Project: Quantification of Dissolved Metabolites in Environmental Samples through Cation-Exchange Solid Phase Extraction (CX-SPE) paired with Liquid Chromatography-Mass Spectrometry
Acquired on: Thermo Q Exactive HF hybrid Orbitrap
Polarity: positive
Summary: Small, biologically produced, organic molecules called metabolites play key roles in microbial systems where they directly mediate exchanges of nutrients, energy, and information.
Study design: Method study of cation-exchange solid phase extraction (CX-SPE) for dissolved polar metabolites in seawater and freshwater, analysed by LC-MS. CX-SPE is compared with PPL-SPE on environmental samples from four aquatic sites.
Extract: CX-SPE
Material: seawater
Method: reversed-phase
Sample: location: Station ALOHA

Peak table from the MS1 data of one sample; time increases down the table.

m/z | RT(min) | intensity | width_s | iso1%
164.067 | 5.06 | 3.6e5 | 49 | -
324.238 | 5.06 | 2.1e5 | 5 | 18
188.564 | 5.07 | 3.6e5 | 2 | -
354.285 | 5.07 | 2.9e5 | 7 | -
329.194 | 5.07 | 2.1e5 | 6 | 17
393.180 | 5.07 | 8.4e4 | 6 | -
157.043 | 5.08 | 6.8e4 | 2 | -
188.563 | 5.09 | 3.5e5 | 2 | -
326.085 | 5.09 | 7.6e4 | 4 | -
230.081 | 5.09 | 7.1e4 | 3 | -
288.196 | 5.09 | 1.5e5 | 5 | -
278.212 | 5.09 | 7.6e4 | 5 | -
188.564 | 5.11 | 3.8e5 | 2 | -
178.550 | 5.11 | 1.3e5 | 4 | -
195.065 | 5.11 | 3.0e5 | 3 | 12
155.529 | 5.11 | 1.4e5 | 3 | -
190.050 | 5.11 | 1.1e5 | 3 | -
217.047 | 5.11 | 7.1e4 | 3 | -
230.085 | 5.12 | 1.4e5 | 4 | -
342.080 | 5.12 | 1.1e5 | 3 | -
158.036 | 5.12 | 7.4e4 | 3 | -
175.573 | 5.13 | 4.3e5 | 3 | 15
171.102 | 5.13 | 4.2e5 | 3 | 12
189.112 | 5.13 | 4.1e5 | 3 | 12
211.094 | 5.13 | 8.8e4 | 3 | -
309.112 | 5.13 | 3.2e5 | 3 | 18
125.096 | 5.13 | 2.1e5 | 3 | -
152.017 | 5.13 | 2.1e5 | 8 | -
284.058 | 5.13 | 1.8e5 | 3 | -
210.205 | 5.13 | 1.7e5 | 23 | -
241.088 | 5.13 | 1.0e5 | 3 | -
415.164 | 5.13 | 7.7e4 | 2 | -
180.033 | 5.13 | 7.1e4 | 3 | -
262.087 | 5.13 | 7.0e4 | 3 | -
167.549 | 5.14 | 1.9e5 | 167 | 17
202.050 | 5.14 | 1.2e5 | 3 | -
177.091 | 5.15 | 9.3e4 | 5 | -
236.165 | 5.15 | 8.8e4 | 9 | -
213.160 | 5.15 | 2.1e5 | 4 | -
192.066 | 5.17 | 2.6e5 | 3 | -
